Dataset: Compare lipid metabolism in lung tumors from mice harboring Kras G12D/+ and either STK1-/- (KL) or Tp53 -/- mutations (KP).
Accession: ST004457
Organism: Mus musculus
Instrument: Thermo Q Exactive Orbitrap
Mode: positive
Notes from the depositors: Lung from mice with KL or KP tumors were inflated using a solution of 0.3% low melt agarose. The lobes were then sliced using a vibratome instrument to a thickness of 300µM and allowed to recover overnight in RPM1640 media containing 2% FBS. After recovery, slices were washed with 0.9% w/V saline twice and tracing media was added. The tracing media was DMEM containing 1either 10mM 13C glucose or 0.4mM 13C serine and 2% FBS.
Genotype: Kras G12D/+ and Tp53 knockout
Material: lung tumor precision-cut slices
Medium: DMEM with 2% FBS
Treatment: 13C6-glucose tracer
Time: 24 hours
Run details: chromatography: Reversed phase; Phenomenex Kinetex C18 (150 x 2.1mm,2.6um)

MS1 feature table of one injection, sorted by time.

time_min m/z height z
7.70 620.381 9.5e5 1
7.71 425.287 5.1e6 1
7.71 602.371 2.0e6 1
7.72 707.457 1.9e6 1
7.72 642.364 7.8e5 1
7.72 672.421 2.0e6 1
7.73 351.251 4.6e6 1
7.73 354.260 1.3e6 -
7.73 580.397 1.0e6 1
7.73 365.277 9.3e5 1
7.73 355.252 8.6e5 1
7.73 536.335 8.0e5 1
7.74 357.240 7.5e5 1
7.75 301.211 2.5e6 1
7.75 329.269 2.2e6 1
7.75 311.258 9.5e5 -
7.75 594.353 7.6e5 1
7.75 332.279 7.2e5 1
7.76 317.248 1.2e6 1
7.77 572.371 2.2e6 1
7.77 545.361 2.0e6 1
7.77 269.248 8.2e5 1
7.77 575.381 6.6e5 1
7.78 329.245 9.4e5 1
7.79 518.301 8.7e5 1
7.80 389.269 7.9e5 1
7.82 510.356 5.6e6 1
7.82 504.342 4.7e6 1
7.82 532.338 1.6e6 1
7.82 513.366 1.2e6 1
7.82 514.381 1.1e6 -
7.82 490.389 7.0e5 1
7.83 485.370 7.1e5 1
7.85 554.347 1.0e6 1
7.86 530.324 3.7e6 1
7.86 532.366 1.9e6 1
7.86 514.355 1.6e6 -
7.86 360.352 6.4e5 1
7.86 327.232 8.8e5 1
7.88 355.283 1.2e6 1
7.88 280.263 6.3e5 1
7.89 523.360 1.1e6 -
7.90 518.405 1.0e6 1
7.90 551.381 8.3e5 1
7.91 548.371 2.2e6 1
7.91 495.322 1.0e6 1
7.92 468.308 2.0e6 1
7.92 476.254 8.0e5 1
7.93 263.237 6.3e5 1
7.94 462.295 1.1e6 1
7.95 466.389 3.8e6 1
7.95 379.284 1.8e6 1
7.95 482.262 7.7e5 1
7.95 299.258 6.6e5 1
7.96 428.374 2.8e6 -
7.97 305.248 7.3e5 1
7.97 377.266 6.6e5 1
7.98 401.266 1.1e6 1
7.98 339.251 7.1e5 1
7.98 540.447 7.1e5 1
7.99 330.300 9.3e5 1
8.00 327.227 3.1e6 -
8.00 369.352 1.5e6 -
8.00 506.325 7.0e5 1
8.00 506.361 2.0e6 1
8.02 528.343 6.5e5 1
8.03 530.359 6.6e5 1
8.05 508.377 2.2e6 1
8.07 549.364 6.3e5 1
8.08 546.354 2.7e6 1
8.09 527.381 3.3e6 1
8.11 686.358 6.3e5 1
8.12 697.361 2.4e6 1
8.12 669.331 6.8e5 1
8.13 659.287 6.8e6 1
8.13 1290.631 1.0e6 1
8.13 675.261 8.4e5 1
8.14 696.354 2.7e6 -
8.15 669.486 7.2e5 1
8.17 678.471 1.3e6 1
8.18 504.307 1.6e6 1
8.18 608.393 8.4e5 1
8.20 622.409 3.1e6 1
8.20 625.419 9.7e5 1
8.28 580.361 1.0e6 1
8.31 549.363 6.2e6 1
8.31 562.327 1.7e6 1
8.31 1047.735 8.2e5 1
8.31 583.419 7.6e5 -
8.41 963.642 7.2e6 1
8.41 504.307 5.6e6 1
8.41 703.539 2.2e6 1
8.41 520.281 6.4e5 1
8.41 985.624 2.1e6 1
8.41 504.405 1.7e6 1
8.42 680.450 1.3e6 1
8.42 560.391 6.3e5 1
8.43 523.325 2.1e6 1
8.44 526.288 7.4e5 1
8.45 665.460 7.2e5 1
8.49 550.388 1.3e6 1
8.53 716.532 7.2e5 1
8.53 721.487 6.6e5 1
8.56 543.419 2.1e6 1
8.59 681.481 7.4e5 1
8.62 678.471 2.2e6 1
8.73 607.498 8.1e5 1
8.73 953.758 6.5e5 -
8.74 673.590 2.5e6 1
8.74 925.727 1.9e6 1
8.74 879.742 7.4e5 1
8.76 565.400 4.5e6 1
8.76 530.359 2.5e6 1
8.79 542.412 7.5e5 -
8.80 538.387 1.1e6 1
8.80 511.283 6.7e5 1
8.82 510.392 2.3e6 1
8.87 699.497 1.3e6 1
8.88 501.372 2.0e6 1
8.88 523.353 8.4e5 1
8.89 931.652 9.0e5 1
8.94 506.421 6.4e5 1
8.97 771.647 1.7e6 1
8.97 793.628 9.0e5 1
9.09 925.521 8.6e5 1
9.14 655.585 3.1e6 1
9.18 755.561 8.0e5 1
9.18 760.516 7.4e5 1
9.23 793.628 1.2e6 1
9.23 771.646 2.6e6 1
9.26 532.436 1.3e6 1
9.26 552.403 8.1e5 1
9.28 790.560 1.5e6 1
9.32 948.331 8.9e5 1
9.38 657.235 1.3e6 1
9.38 905.478 7.3e5 2
9.39 578.418 7.6e5 1
9.44 733.549 7.7e5 1
9.47 536.371 6.2e5 1
9.51 788.544 7.8e5 1
9.53 508.436 7.3e6 1
9.61 925.521 1.0e6 1
9.67 1073.924 8.3e5 1
9.68 604.434 1.0e6 1
9.68 823.658 8.1e5 1
9.68 953.757 7.2e5 -
9.70 622.444 1.4e6 1
9.74 562.387 9.5e5 1
9.83 606.476 3.4e6 1
9.83 803.543 9.4e5 1
9.84 628.458 6.7e5 1
9.94 610.407 1.7e6 1
9.99 927.535 1.1e6 1
9.99 576.465 6.7e5 1
10.02 606.449 6.9e5 1
10.03 832.959 2.4e6 2
10.03 1686.892 8.9e5 1
10.03 854.940 6.3e5 2
10.04 512.197 2.5e6 1
10.05 749.543 1.8e6 1
10.05 1153.720 1.4e6 1
10.05 860.314 1.1e6 1
10.05 620.491 7.4e5 1
10.08 759.929 1.8e6 2
10.09 514.465 1.2e6 1
10.09 1518.853 9.8e5 1
10.10 862.625 2.3e6 1
10.10 1540.834 1.2e6 1
10.11 657.235 4.0e6 1
10.11 1065.704 8.7e5 1
10.13 580.433 1.6e6 1
10.16 673.589 3.5e6 1
10.18 849.694 2.6e6 -
10.19 746.533 8.9e5 -
10.19 1356.800 7.9e5 1
10.19 1378.782 6.9e5 1
10.19 538.386 9.9e5 1
10.20 749.543 3.2e6 1
10.21 606.449 3.8e6 1
10.21 752.507 9.0e5 -
10.22 850.697 1.5e6 1
10.22 609.459 8.3e5 1
10.23 1169.715 1.2e6 1
10.24 973.725 8.5e5 1
10.25 1153.720 1.0e6 1
10.25 879.741 1.0e6 -
10.25 1156.739 1.0e6 1
10.26 651.495 9.9e5 1
10.26 564.402 2.0e6 1
10.26 646.540 1.1e6 1
10.32 988.941 3.4e6 -
10.32 547.472 1.8e6 1
10.33 817.559 8.0e5 1
10.33 800.532 9.8e5 1
10.34 884.543 4.7e6 1
10.34 849.506 4.4e6 1
10.34 536.467 4.0e6 1
10.34 989.945 2.6e6 1
10.34 889.499 2.2e6 1
10.34 867.517 2.0e6 1
10.34 831.496 1.4e6 1
10.34 890.563 1.2e6 1
10.34 855.526 1.0e6 1
10.34 736.512 6.6e5 1
10.37 860.544 2.6e6 1
10.37 865.499 1.4e6 1
10.37 807.496 8.9e5 1
10.37 758.600 6.3e5 -
10.38 825.506 2.9e6 1
10.38 653.485 1.4e6 1
10.38 843.518 1.3e6 1
10.38 650.475 1.2e6 1
10.38 585.240 1.1e6 1
10.38 831.526 8.9e5 1
10.38 866.564 8.8e5 1
10.39 752.507 2.5e6 -
10.39 772.548 2.1e6 1
10.39 786.574 9.7e5 1
10.39 850.542 8.8e5 1
10.39 780.538 6.5e5 1
10.40 801.506 5.0e6 1
10.40 836.544 4.1e6 1
10.40 819.517 2.4e6 1
10.40 841.499 2.4e6 1
10.40 783.496 1.9e6 1
10.40 807.526 1.3e6 1
10.40 590.481 1.1e6 1
10.40 842.564 9.6e5 1
10.40 825.536 6.9e5 1
10.40 600.497 7.7e5 1
10.41 547.519 1.3e6 1
10.41 992.739 1.0e6 1
10.42 817.499 1.0e6 -
10.43 777.506 1.8e6 1
10.43 759.496 6.9e5 1
10.44 771.517 6.8e5 1
10.45 540.503 5.1e6 1
10.45 753.508 1.6e6 1
10.45 934.640 1.6e6 1
10.45 793.500 7.8e5 1
10.46 729.543 1.5e6 1
10.46 734.499 1.0e6 1
10.46 635.475 8.5e5 1
10.47 810.528 6.7e5 1
10.47 621.487 6.6e5 1
10.47 632.465 3.2e6 1
10.47 673.527 1.5e6 1
10.48 762.527 3.6e6 1
10.48 597.487 3.0e6 1
10.48 767.483 1.6e6 1
10.48 725.512 1.6e6 -
10.48 857.517 1.1e6 1
10.48 879.499 6.2e5 1
10.49 874.544 1.6e6 1
10.49 576.497 1.3e6 1
10.49 749.553 1.0e6 -
10.49 886.761 6.4e5 1
10.50 745.501 1.9e6 1
10.50 900.713 7.6e5 -
10.50 851.522 6.3e5 1
10.51 882.753 2.0e6 -
10.51 927.569 1.2e6 -
10.51 924.560 1.1e6 1
10.51 650.513 9.5e5 1
10.51 929.757 7.3e5 -
10.51 910.543 6.9e5 1
10.53 886.541 9.8e5 1
10.54 876.560 2.4e6 1
10.54 674.592 2.0e6 1
10.54 903.569 1.7e6 1
10.54 859.533 1.5e6 -
10.54 879.570 1.3e6 1
10.54 899.709 1.2e6 -
10.54 881.515 9.6e5 1
10.54 862.542 9.1e5 1
10.54 884.543 8.1e5 -
10.54 928.574 7.7e5 -
10.55 901.563 9.1e5 -
10.56 523.472 5.1e6 1
10.56 526.482 2.0e6 1
10.56 712.512 1.1e6 1
10.56 717.467 8.5e5 1
10.56 695.485 8.5e5 1
10.58 860.543 2.5e6 1
10.58 671.503 1.5e6 1
10.58 566.454 7.1e5 -
10.58 786.528 6.5e5 1
10.59 673.589 4.2e6 -
10.59 623.386 1.4e6 1
10.59 865.499 6.4e5 1
10.60 720.517 1.3e6 1
10.60 814.543 1.2e6 1
10.60 841.499 6.8e5 1
10.60 777.506 1.8e6 -
10.60 759.496 7.9e5 1
10.60 906.759 6.7e5 -
10.61 836.543 2.6e6 1
10.61 647.503 2.0e6 1
10.61 795.517 1.7e6 1
10.61 817.499 1.4e6 1
10.61 883.756 1.2e6 -
10.61 843.516 1.0e6 1
10.62 826.543 1.5e6 -
10.62 819.517 9.5e5 1
10.62 831.499 7.6e5 -
10.63 812.543 3.1e6 1
10.63 809.517 1.8e6 1
10.65 738.574 5.7e6 1
10.65 793.499 3.6e6 1
10.65 700.491 1.7e6 1
10.65 664.602 1.1e6 1
10.65 703.500 7.9e5 1
10.65 794.563 7.8e5 1
10.65 711.495 7.7e5 1
10.65 747.516 7.4e5 1
10.65 827.549 6.4e5 -
10.66 771.517 5.8e6 1
10.67 781.533 1.2e6 1
10.67 905.757 9.9e5 -
10.67 676.491 4.7e6 1
10.67 679.500 4.1e6 1
10.67 908.767 8.5e5 -
10.67 932.595 6.5e5 -
10.68 952.575 1.1e6 1
10.69 743.483 2.4e6 1
10.69 908.595 1.9e6 -
10.70 608.464 3.6e6 1
10.70 1430.836 1.5e6 1
10.70 884.595 1.2e6 -
10.70 562.531 9.3e5 1
10.70 667.501 6.8e5 -
10.71 721.501 5.5e6 1
10.71 778.523 3.1e6 -
10.71 748.548 2.2e6 -
10.71 857.547 2.1e6 1
10.71 744.547 2.1e6 1
10.71 766.522 1.3e6 1
10.71 715.654 1.1e6 -
10.71 664.491 8.8e5 -
10.71 715.921 8.0e5 2
10.71 564.537 8.0e5 1
10.71 560.524 7.6e5 -
10.71 850.250 6.6e5 1
10.72 803.522 3.9e6 1
10.72 905.514 3.8e6 1
10.72 838.559 3.1e6 1
10.72 727.522 1.1e6 1
10.72 908.524 1.0e6 1
10.72 741.538 9.5e5 1
10.72 569.218 7.1e5 -
10.73 821.532 2.1e6 1
10.73 909.591 1.3e6 -
10.73 809.541 8.2e5 1
10.73 771.553 7.2e5 -
10.73 1766.057 7.2e5 1
10.73 566.418 6.2e5 -
10.74 886.542 6.4e6 1
10.74 785.511 1.7e6 -
10.74 746.532 1.3e6 1
10.74 892.563 8.7e5 1
10.74 753.574 1.0e6 1
10.75 876.792 3.9e6 -
10.75 779.524 2.2e6 -
10.75 807.548 1.7e6 1
10.75 634.480 1.6e6 1
10.75 555.292 9.0e5 -
10.75 797.533 7.5e5 -
10.76 838.542 6.7e6 1
10.76 729.516 3.1e6 1
10.76 944.769 2.4e6 1
10.76 804.539 2.0e6 1
10.76 774.564 2.0e6 1
10.76 773.616 1.3e6 1
10.76 1742.057 1.2e6 1
10.76 880.804 9.4e5 1
10.77 855.569 6.9e6 1
10.77 794.723 2.7e6 1
10.77 1319.234 2.1e6 -
10.77 1718.058 1.9e6 1
10.77 755.521 1.8e6 1
10.77 865.552 1.4e6 -
10.77 790.559 1.2e6 1
10.77 773.532 1.0e6 -
10.77 814.560 8.2e5 1
10.77 716.658 6.6e5 -
10.78 921.773 6.0e6 1
10.78 948.801 4.6e6 1
10.78 885.589 2.5e6 1
10.78 994.785 1.8e6 1
10.78 868.563 1.6e6 1
10.78 737.511 1.6e6 -
10.78 1694.058 1.6e6 1
10.78 709.530 1.2e6 1
10.78 861.588 9.2e5 1
10.78 735.499 9.0e5 -
10.78 767.595 7.9e5 -
10.78 883.579 7.5e5 1
10.78 610.539 6.7e5 1
10.78 1670.058 6.4e5 1
10.79 880.775 6.7e6 1
